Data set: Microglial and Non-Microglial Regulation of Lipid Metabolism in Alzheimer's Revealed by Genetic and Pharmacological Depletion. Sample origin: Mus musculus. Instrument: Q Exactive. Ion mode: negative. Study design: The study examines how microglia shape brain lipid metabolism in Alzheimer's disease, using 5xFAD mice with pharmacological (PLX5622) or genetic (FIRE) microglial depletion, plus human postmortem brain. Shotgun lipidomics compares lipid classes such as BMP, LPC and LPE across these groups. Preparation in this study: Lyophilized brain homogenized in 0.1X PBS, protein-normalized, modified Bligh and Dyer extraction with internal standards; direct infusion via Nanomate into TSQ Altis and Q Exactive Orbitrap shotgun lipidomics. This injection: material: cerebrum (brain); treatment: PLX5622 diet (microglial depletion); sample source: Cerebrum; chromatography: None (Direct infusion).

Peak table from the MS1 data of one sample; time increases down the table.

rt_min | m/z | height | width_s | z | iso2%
2.67 | 634.946 | 4.7e4 | 4 | - | -
2.67 | 758.495 | 3.4e4 | 3 | - | -
2.67 | 770.392 | 3.3e4 | 3 | - | -
2.68 | 573.329 | 3.9e4 | 4 | - | -
2.68 | 560.959 | 2.6e4 | 5 | - | -
2.69 | 692.529 | 5.1e4 | 9 | - | -
2.69 | 966.849 | 4.6e4 | 52 | - | -
2.69 | 972.769 | 4.3e4 | 7 | - | -
2.69 | 742.381 | 4.3e4 | 7 | - | -
2.69 | 785.551 | 4.2e4 | 20 | - | -
2.69 | 696.353 | 3.9e4 | 14 | - | -
2.69 | 700.498 | 3.8e4 | 9 | - | -
2.69 | 836.576 | 2.9e4 | 5 | - | -
2.69 | 937.805 | 2.8e4 | 3 | - | -
2.70 | 790.479 | 4.4e4 | 15 | - | -
2.70 | 852.572 | 4.1e4 | 18 | - | -
2.70 | 630.958 | 3.5e4 | 13 | - | -
2.70 | 766.434 | 3.1e4 | 6 | - | -
2.70 | 655.549 | 5.2e4 | 9 | - | -
2.70 | 630.375 | 4.6e4 | 23 | - | -
2.70 | 693.442 | 4.3e4 | 7 | - | -
2.70 | 857.571 | 3.7e4 | 3 | - | -
2.70 | 721.335 | 3.0e4 | 4 | - | -
2.72 | 740.940 | 5.0e4 | 48 | - | -
2.72 | 667.942 | 4.1e4 | 15 | - | -
2.72 | 594.961 | 3.9e4 | 34 | - | -
2.72 | 812.577 | 3.8e4 | 12 | - | -
2.72 | 818.579 | 3.0e4 | 4 | - | -
2.72 | 570.339 | 2.6e4 | 4 | - | -
2.73 | 935.943 | 3.5e4 | 6 | - | -
2.74 | 649.277 | 4.6e4 | 19 | - | -
2.74 | 734.969 | 3.9e4 | 6 | - | -
2.74 | 827.517 | 3.1e4 | 7 | - | -
2.75 | 640.291 | 4.8e4 | 6 | - | -
2.75 | 580.279 | 4.4e4 | 9 | - | -
2.75 | 667.322 | 4.1e4 | 11 | - | -
2.75 | 865.570 | 3.7e4 | 14 | - | -
2.75 | 979.514 | 3.7e4 | 10 | - | -
2.75 | 667.346 | 3.6e4 | 7 | - | -
2.75 | 808.664 | 3.3e4 | 9 | - | -
2.76 | 608.950 | 4.3e4 | 8 | - | -
2.76 | 986.932 | 4.1e4 | 5 | - | -
2.76 | 758.387 | 3.8e4 | 10 | - | -
2.76 | 772.395 | 3.7e4 | 8 | - | -
2.76 | 573.329 | 3.1e4 | 3 | - | -
2.77 | 862.651 | 5.0e4 | 7 | - | -
2.77 | 712.483 | 3.8e4 | 4 | - | -
2.77 | 820.483 | 3.5e4 | 4 | - | -
2.77 | 574.955 | 3.4e4 | 12 | - | -
2.78 | 664.425 | 3.6e4 | 9 | - | -
2.79 | 797.546 | 5.0e4 | 6 | - | -
2.79 | 888.848 | 4.1e4 | 7 | - | -
2.79 | 588.322 | 4.1e4 | 9 | - | -
2.79 | 721.860 | 3.3e4 | 5 | - | -
2.79 | 975.831 | 3.1e4 | 5 | - | -
2.80 | 558.953 | 5.1e4 | 23 | - | -
2.80 | 595.913 | 4.9e4 | 13 | - | -
2.80 | 861.942 | 4.4e4 | 27 | - | -
2.80 | 613.301 | 3.4e4 | 3 | - | -
2.81 | 678.402 | 4.4e4 | 12 | 2 | -
2.81 | 835.623 | 3.5e4 | 6 | - | -
2.81 | 918.944 | 3.2e4 | 8 | - | -
2.81 | 854.932 | 3.1e4 | 4 | - | -
2.81 | 685.515 | 2.8e4 | 4 | - | -
2.82 | 868.561 | 3.4e4 | 4 | - | -
2.83 | 742.381 | 3.6e4 | 7 | - | -
2.83 | 796.511 | 3.3e4 | 7 | - | -
2.83 | 741.166 | 3.0e4 | 8 | - | -
2.84 | 913.579 | 4.0e4 | 9 | - | -
2.84 | 591.949 | 3.7e4 | 6 | - | -
2.86 | 758.932 | 5.2e4 | 15 | - | -
2.86 | 925.923 | 4.5e4 | 39 | - | -
2.86 | 630.958 | 3.8e4 | 6 | - | -
2.86 | 599.362 | 3.7e4 | 5 | - | -
2.86 | 900.857 | 2.9e4 | 6 | - | -
2.87 | 944.802 | 4.7e4 | 18 | - | -
2.87 | 943.416 | 4.3e4 | 9 | - | -
2.87 | 682.475 | 4.0e4 | 11 | - | -
2.87 | 625.293 | 3.7e4 | 36 | - | -
2.87 | 990.922 | 3.5e4 | 7 | - | -
2.87 | 645.910 | 3.3e4 | 5 | - | -
2.88 | 753.954 | 3.0e4 | 13 | - | -
2.89 | 880.510 | 3.8e4 | 3 | - | -
2.89 | 726.439 | 3.2e4 | 4 | - | -
2.91 | 856.508 | 4.5e4 | 10 | - | -
2.91 | 558.953 | 4.3e4 | 9 | - | -
2.91 | 997.825 | 3.3e4 | 6 | - | -
2.91 | 623.570 | 3.2e4 | 3 | - | -
2.91 | 730.458 | 2.7e4 | 4 | - | -
2.91 | 793.435 | 5.2e4 | 5 | - | -
2.91 | 703.192 | 5.1e4 | 19 | - | -
2.91 | 643.289 | 4.9e4 | 6 | - | -
2.91 | 634.946 | 4.7e4 | 7 | - | -
2.91 | 713.492 | 4.6e4 | 8 | - | -
2.91 | 613.301 | 4.6e4 | 5 | - | -
2.91 | 911.557 | 4.0e4 | 13 | - | -
2.91 | 776.434 | 4.0e4 | 9 | - | -
2.91 | 564.534 | 3.7e4 | 6 | - | -
2.91 | 743.439 | 3.6e4 | 17 | - | -
2.91 | 577.454 | 3.5e4 | 5 | - | -
2.91 | 630.265 | 3.2e4 | 7 | - | -
2.91 | 744.951 | 2.9e4 | 6 | - | -
2.91 | 871.532 | 2.8e4 | 3 | - | -
2.92 | 628.909 | 4.7e4 | 10 | - | -
2.92 | 684.942 | 4.4e4 | 5 | - | -
2.92 | 591.949 | 3.5e4 | 10 | - | -
2.92 | 894.941 | 3.5e4 | 10 | - | -
2.92 | 767.936 | 3.5e4 | 3 | - | -
2.92 | 588.322 | 3.2e4 | 3 | - | -
2.93 | 884.599 | 5.2e4 | 16 | - | -
2.93 | 740.425 | 4.4e4 | 5 | - | -
2.93 | 762.999 | 4.4e4 | 3 | - | -
2.93 | 986.932 | 3.8e4 | 8 | - | -
2.93 | 584.354 | 3.6e4 | 5 | - | -
2.96 | 654.310 | 2.3e4 | 4 | - | -
2.97 | 975.831 | 3.5e4 | 6 | - | -
2.97 | 603.474 | 2.9e4 | 5 | - | -
2.97 | 725.451 | 2.9e4 | 4 | - | -
2.97 | 714.369 | 2.7e4 | 5 | - | -
2.97 | 795.231 | 2.7e4 | 5 | - | -
2.97 | 641.294 | 2.6e4 | 5 | - | -
2.97 | 604.965 | 2.2e4 | 6 | - | -
2.98 | 820.482 | 3.6e4 | 4 | - | -
2.98 | 782.485 | 2.9e4 | 4 | - | -
2.98 | 784.503 | 2.4e4 | 4 | - | -
2.99 | 606.250 | 2.1e4 | 2 | - | -
3.00 | 895.438 | 3.4e4 | 23 | - | -
3.00 | 583.429 | 2.4e4 | 4 | - | -
3.01 | 863.655 | 3.5e4 | 5 | - | -
3.01 | 900.857 | 2.7e4 | 14 | - | -
3.01 | 720.937 | 2.4e4 | 7 | - | -
3.04 | 668.305 | 3.2e4 | 10 | - | -
3.04 | 678.304 | 2.6e4 | 9 | - | -
3.04 | 990.922 | 2.5e4 | 9 | - | -
3.04 | 603.270 | 2.5e4 | 9 | - | -
3.04 | 659.384 | 5.1e4 | 5 | - | -
3.04 | 856.568 | 3.0e4 | 4 | - | -
3.04 | 740.939 | 2.6e4 | 4 | - | -
3.06 | 777.358 | 3.3e4 | 44 | - | -
3.06 | 620.960 | 2.6e4 | 9 | - | -
3.06 | 986.913 | 2.4e4 | 5 | - | -
3.06 | 560.959 | 2.3e4 | 7 | - | -
3.07 | 863.654 | 4.9e4 | 3 | - | -
3.07 | 892.530 | 4.2e4 | 15 | - | -
3.07 | 747.477 | 4.1e4 | 25 | - | -
3.07 | 980.517 | 3.6e4 | 45 | - | -
3.07 | 821.542 | 3.5e4 | 3 | - | -
3.07 | 674.555 | 3.5e4 | 33 | - | -
3.07 | 975.919 | 3.2e4 | 3 | - | -
3.07 | 866.543 | 3.1e4 | 19 | - | -
3.07 | 950.507 | 2.9e4 | 11 | - | -
3.07 | 725.451 | 2.9e4 | 2 | - | -
3.07 | 566.236 | 2.8e4 | 6 | - | -
3.07 | 768.543 | 2.6e4 | 23 | - | -
3.07 | 850.549 | 2.6e4 | 5 | - | -
3.07 | 701.529 | 2.5e4 | 4 | - | -
3.08 | 608.950 | 3.0e4 | 4 | - | -
3.08 | 888.847 | 2.3e4 | 5 | - | -
3.09 | 944.802 | 3.7e4 | 8 | - | -
3.09 | 821.514 | 3.5e4 | 17 | - | -
3.09 | 631.505 | 3.1e4 | 9 | - | -
3.09 | 828.509 | 2.9e4 | 9 | - | -
3.09 | 862.553 | 2.7e4 | 3 | - | -
3.09 | 582.435 | 2.6e4 | 20 | - | -
3.11 | 841.499 | 3.4e4 | 6 | - | -
3.11 | 960.786 | 3.4e4 | 16 | - | -
3.11 | 819.531 | 2.8e4 | 41 | - | -
3.12 | 858.468 | 5.1e4 | 7 | - | -
3.12 | 567.272 | 5.0e4 | 3 | - | -
3.12 | 595.913 | 4.0e4 | 4 | - | -
3.12 | 773.993 | 3.6e4 | 7 | - | -
3.12 | 726.439 | 3.5e4 | 6 | - | -
3.12 | 772.483 | 2.9e4 | 8 | 2 | -
3.12 | 824.938 | 2.3e4 | 6 | - | -
3.13 | 924.456 | 3.2e4 | 10 | - | -
3.13 | 723.476 | 2.3e4 | 4 | - | -
3.14 | 956.921 | 3.3e4 | 7 | - | -
3.14 | 691.944 | 2.5e4 | 5 | - | -
3.15 | 637.311 | 3.3e4 | 18 | - | -
3.15 | 745.556 | 2.7e4 | 14 | - | -
3.16 | 856.466 | 2.9e4 | 9 | - | -
3.16 | 782.488 | 2.7e4 | 5 | - | -
3.17 | 887.608 | 3.5e4 | 20 | - | -
3.17 | 693.522 | 2.5e4 | 10 | - | -
3.18 | 729.454 | 2.6e4 | 8 | - | -
3.18 | 603.269 | 2.6e4 | 19 | - | -
3.18 | 575.442 | 2.6e4 | 19 | - | -
3.18 | 629.489 | 2.1e4 | 4 | - | -
3.19 | 598.359 | 2.0e4 | 4 | - | -
3.20 | 767.562 | 2.8e4 | 4 | - | -
3.20 | 556.315 | 2.7e4 | 19 | - | -
3.20 | 608.951 | 2.7e4 | 9 | - | -
3.20 | 688.947 | 2.5e4 | 13 | - | -
3.20 | 735.977 | 2.3e4 | 3 | - | -
3.21 | 743.439 | 2.8e4 | 14 | - | -
3.21 | 809.550 | 2.4e4 | 7 | - | -
3.21 | 894.941 | 2.3e4 | 4 | - | -
3.21 | 859.930 | 2.3e4 | 5 | - | -
3.22 | 566.236 | 2.3e4 | 3 | - | -
3.22 | 601.513 | 2.2e4 | 4 | - | -
3.22 | 884.943 | 2.0e4 | 5 | - | -
3.23 | 657.532 | 2.8e4 | 7 | - | -
3.23 | 984.936 | 2.0e4 | 5 | - | -
3.24 | 812.538 | 3.9e4 | 11 | - | -
3.24 | 725.993 | 3.1e4 | 11 | - | -
3.24 | 828.509 | 2.7e4 | 8 | - | -
3.24 | 735.477 | 2.6e4 | 10 | - | -
3.24 | 697.356 | 2.4e4 | 6 | - | -
3.24 | 784.503 | 2.3e4 | 5 | - | -
3.24 | 701.529 | 2.1e4 | 11 | - | -
3.25 | 838.538 | 2.8e4 | 9 | - | -
3.25 | 939.833 | 2.1e4 | 4 | - | -
3.26 | 848.635 | 3.1e4 | 22 | - | -
3.26 | 604.965 | 3.0e4 | 7 | - | -
3.26 | 950.508 | 2.9e4 | 31 | - | -
3.26 | 628.909 | 2.5e4 | 10 | - | -
3.26 | 888.847 | 2.4e4 | 7 | - | -
3.26 | 554.951 | 2.2e4 | 4 | - | -
3.26 | 930.757 | 2.2e4 | 5 | - | -
3.26 | 626.296 | 1.9e4 | 4 | - | -
3.27 | 740.940 | 2.9e4 | 18 | - | -
3.27 | 793.435 | 2.5e4 | 4 | - | -
3.27 | 818.952 | 2.5e4 | 14 | - | -
3.27 | 558.330 | 2.4e4 | 5 | - | -
3.27 | 990.921 | 2.4e4 | 4 | - | -
3.27 | 824.939 | 2.2e4 | 6 | - | -
3.29 | 667.942 | 3.9e4 | 24 | - | -
3.30 | 577.454 | 2.8e4 | 11 | - | -
3.31 | 812.538 | 4.3e4 | 16 | - | -
3.31 | 714.369 | 3.2e4 | 15 | - | -
3.31 | 983.843 | 2.6e4 | 5 | - | -
3.31 | 623.526 | 2.6e4 | 31 | - | -
3.31 | 825.576 | 2.5e4 | 8 | - | -
3.31 | 678.304 | 2.4e4 | 19 | - | -
3.32 | 594.961 | 2.8e4 | 26 | - | -
3.32 | 843.548 | 2.4e4 | 5 | - | -
3.32 | 827.941 | 2.1e4 | 4 | - | -
3.32 | 603.321 | 2.5e4 | 5 | - | -
3.32 | 956.920 | 2.4e4 | 10 | - | -
3.34 | 924.455 | 2.8e4 | 11 | - | -
3.34 | 598.495 | 2.6e4 | 12 | - | -
3.34 | 735.978 | 2.1e4 | 4 | - | -
3.34 | 591.949 | 2.0e4 | 14 | - | -
3.35 | 684.956 | 3.4e4 | 38 | - | -
3.36 | 566.236 | 2.8e4 | 29 | - | -
3.36 | 869.563 | 2.6e4 | 3 | - | -
3.36 | 631.505 | 2.4e4 | 18 | - | -
3.36 | 772.986 | 2.4e4 | 3 | - | -
3.36 | 699.494 | 2.3e4 | 5 | - | -
3.36 | 717.938 | 2.0e4 | 3 | - | -
3.36 | 892.531 | 2.0e4 | 8 | - | -
3.36 | 846.637 | 2.0e4 | 4 | - | -
3.37 | 721.500 | 2.8e4 | 8 | - | -
3.37 | 854.494 | 2.2e4 | 6 | - | -
3.37 | 604.965 | 2.2e4 | 3 | - | -
3.37 | 842.587 | 1.9e4 | 5 | - | -
3.38 | 782.486 | 2.9e4 | 14 | - | -
3.38 | 657.532 | 2.4e4 | 10 | - | -
3.38 | 784.503 | 2.3e4 | 7 | - | -
3.38 | 796.557 | 3.1e4 | 10 | - | -
3.38 | 654.309 | 2.8e4 | 45 | - | -
3.38 | 584.962 | 2.1e4 | 4 | - | -
3.39 | 865.427 | 2.6e4 | 17 | - | -
3.40 | 856.466 | 2.7e4 | 21 | - | -
3.41 | 693.522 | 3.5e4 | 7 | - | -
3.41 | 697.356 | 2.5e4 | 3 | - | -
3.41 | 724.985 | 2.2e4 | 5 | - | -
3.42 | 809.550 | 2.7e4 | 8 | - | -
3.42 | 886.920 | 2.5e4 | 27 | - | -
3.42 | 768.543 | 2.2e4 | 7 | - | -
3.42 | 629.489 | 2.1e4 | 10 | - | -
3.42 | 884.942 | 1.8e4 | 8 | - | -
3.43 | 944.802 | 3.2e4 | 42 | - | -
3.43 | 637.311 | 2.4e4 | 14 | - | -
3.43 | 975.918 | 2.2e4 | 4 | - | -
3.43 | 983.844 | 2.1e4 | 7 | - | -
3.43 | 678.906 | 2.0e4 | 9 | - | -
3.43 | 869.514 | 1.9e4 | 2 | - | -
3.43 | 583.429 | 1.9e4 | 4 | - | -
3.44 | 843.529 | 2.2e4 | 7 | - | -
3.44 | 753.954 | 2.2e4 | 13 | - | -
3.44 | 827.941 | 2.0e4 | 7 | - | -
3.44 | 900.207 | 1.8e4 | 3 | - | -
3.45 | 824.938 | 2.0e4 | 9 | - | -
3.45 | 577.453 | 1.9e4 | 4 | - | -
3.46 | 745.556 | 2.1e4 | 25 | - | -
3.46 | 799.485 | 2.0e4 | 4 | - | -
3.47 | 661.272 | 2.2e4 | 10 | - | -
3.47 | 727.508 | 2.0e4 | 3 | - | -
3.48 | 736.948 | 2.8e4 | 38 | - | -
3.48 | 726.498 | 2.5e4 | 3 | - | -
3.48 | 627.451 | 2.5e4 | 9 | - | -
3.48 | 786.945 | 2.3e4 | 7 | - | -
3.48 | 652.966 | 1.9e4 | 7 | - | -
3.49 | 725.490 | 2.5e4 | 9 | - | -
3.49 | 900.857 | 2.4e4 | 17 | - | -
3.50 | 697.356 | 2.2e4 | 16 | - | -
3.51 | 784.950 | 1.9e4 | 9 | - | -
3.52 | 789.476 | 2.3e4 | 6 | - | -
3.52 | 866.544 | 2.7e4 | 12 | - | -
3.52 | 691.944 | 2.0e4 | 11 | - | -
3.53 | 839.504 | 2.1e4 | 5 | - | -
3.54 | 918.946 | 2.9e4 | 6 | - | -
3.54 | 747.477 | 2.3e4 | 6 | - | -
3.55 | 784.503 | 2.6e4 | 6 | - | -
3.55 | 892.616 | 1.9e4 | 9 | - | -
3.56 | 843.528 | 2.4e4 | 4 | - | -
3.58 | 724.986 | 2.0e4 | 4 | - | -
3.59 | 714.369 | 3.0e4 | 16 | - | -
3.59 | 606.249 | 2.0e4 | 8 | - | -
3.60 | 764.342 | 2.8e4 | 29 | - | -
3.60 | 729.561 | 2.1e4 | 9 | - | -
3.60 | 838.537 | 1.8e4 | 5 | - | -
3.61 | 975.918 | 3.1e4 | 7 | - | -
3.61 | 676.441 | 2.7e4 | 13 | - | -
3.61 | 924.456 | 2.7e4 | 6 | - | -
3.61 | 724.483 | 2.6e4 | 14 | - | -
3.61 | 657.532 | 2.5e4 | 8 | - | -
3.61 | 776.435 | 2.3e4 | 7 | - | -
3.61 | 603.386 | 2.0e4 | 7 | - | -
3.61 | 656.941 | 2.0e4 | 3 | - | -
3.61 | 701.529 | 1.6e4 | 4 | - | -
3.64 | 587.319 | 5.0e4 | 4 | - | -
3.64 | 603.321 | 3.9e4 | 3 | - | -
3.64 | 793.435 | 3.7e4 | 6 | - | -
3.64 | 737.993 | 3.4e4 | 24 | - | -
3.64 | 760.985 | 3.1e4 | 10 | - | -
3.64 | 665.438 | 3.0e4 | 8 | - | -
3.64 | 821.514 | 2.9e4 | 3 | - | -
3.64 | 990.922 | 2.8e4 | 13 | - | -
3.64 | 574.955 | 2.8e4 | 23 | - | -
3.64 | 691.944 | 2.6e4 | 4 | - | -
3.64 | 860.589 | 2.3e4 | 21 | - | -
3.64 | 598.495 | 2.1e4 | 9 | - | -
3.64 | 843.432 | 1.9e4 | 5 | - | -
3.65 | 726.499 | 2.4e4 | 4 | - | -
3.65 | 773.491 | 2.3e4 | 4 | - | -
3.65 | 699.494 | 2.1e4 | 12 | - | -
3.66 | 591.949 | 2.8e4 | 15 | - | -
3.66 | 784.950 | 2.1e4 | 12 | - | -
3.66 | 629.489 | 2.0e4 | 8 | - | -
3.66 | 884.944 | 2.0e4 | 6 | - | -
3.66 | 888.848 | 2.4e4 | 17 | - | -
3.66 | 717.524 | 2.1e4 | 15 | - | -
3.66 | 920.942 | 2.0e4 | 4 | - | -
3.66 | 630.958 | 2.0e4 | 7 | - | -
3.66 | 735.477 | 1.7e4 | 3 | - | -
3.68 | 727.506 | 2.2e4 | 8 | - | -
3.68 | 584.962 | 2.1e4 | 19 | - | -
3.68 | 840.932 | 1.4e4 | 6 | - | -
3.69 | 725.490 | 2.7e4 | 6 | - | -
3.69 | 767.935 | 1.7e4 | 4 | - | -
3.72 | 772.483 | 2.0e4 | 6 | - | -
3.73 | 574.955 | 2.1e4 | 9 | - | -
3.73 | 691.944 | 2.2e4 | 6 | - | -
3.73 | 753.954 | 2.0e4 | 4 | - | -
3.73 | 784.503 | 1.8e4 | 4 | - | -
3.74 | 760.484 | 3.1e4 | 11 | - | -
3.74 | 841.499 | 1.8e4 | 8 | - | -
3.75 | 724.985 | 3.0e4 | 16 | - | -
3.75 | 796.558 | 2.7e4 | 5 | - | -
3.75 | 894.941 | 2.1e4 | 6 | - | -
3.76 | 812.538 | 3.7e4 | 25 | - | -
3.76 | 726.438 | 2.2e4 | 5 | - | -
3.76 | 887.607 | 1.8e4 | 5 | - | -
3.77 | 920.942 | 2.2e4 | 5 | - | -
3.77 | 824.937 | 1.9e4 | 7 | - | -
3.78 | 736.985 | 2.5e4 | 7 | - | -
3.78 | 900.857 | 2.5e4 | 12 | - | -
3.78 | 678.304 | 2.3e4 | 20 | - | -
3.78 | 859.931 | 2.1e4 | 6 | - | -
3.78 | 725.994 | 2.1e4 | 5 | - | -
3.79 | 676.441 | 2.2e4 | 4 | - | -
3.79 | 644.957 | 1.6e4 | 9 | - | -
3.79 | 786.945 | 2.5e4 | 16 | - | -
3.79 | 717.938 | 2.1e4 | 7 | - | -
3.79 | 627.452 | 2.0e4 | 2 | - | -
3.79 | 704.943 | 1.8e4 | 4 | - | -
3.80 | 980.517 | 2.4e4 | 10 | - | -
3.80 | 888.847 | 2.0e4 | 3 | - | -
3.80 | 596.285 | 1.5e4 | 4 | - | -
3.81 | 847.560 | 1.7e4 | 10 | - | -
3.82 | 760.985 | 2.5e4 | 10 | - | -
3.82 | 608.950 | 2.5e4 | 12 | - | -
3.82 | 721.500 | 1.9e4 | 4 | - | -
3.82 | 892.530 | 1.9e4 | 4 | - | -
3.82 | 657.520 | 1.7e4 | 5 | - | -
3.82 | 717.524 | 1.6e4 | 8 | - | -
3.83 | 724.483 | 2.6e4 | 3 | - | -
3.83 | 744.951 | 2.4e4 | 15 | - | -
3.83 | 583.429 | 1.8e4 | 10 | - | -
3.84 | 924.456 | 2.6e4 | 10 | - | -
3.84 | 637.311 | 2.4e4 | 18 | - | -
3.84 | 768.543 | 2.3e4 | 6 | - | -
3.84 | 780.528 | 2.3e4 | 10 | - | -
3.84 | 799.485 | 2.3e4 | 8 | - | -
3.84 | 623.526 | 2.2e4 | 15 | - | -
3.84 | 847.641 | 2.2e4 | 3 | - | -
3.84 | 674.395 | 2.1e4 | 16 | - | -
3.84 | 846.636 | 2.1e4 | 3 | - | -
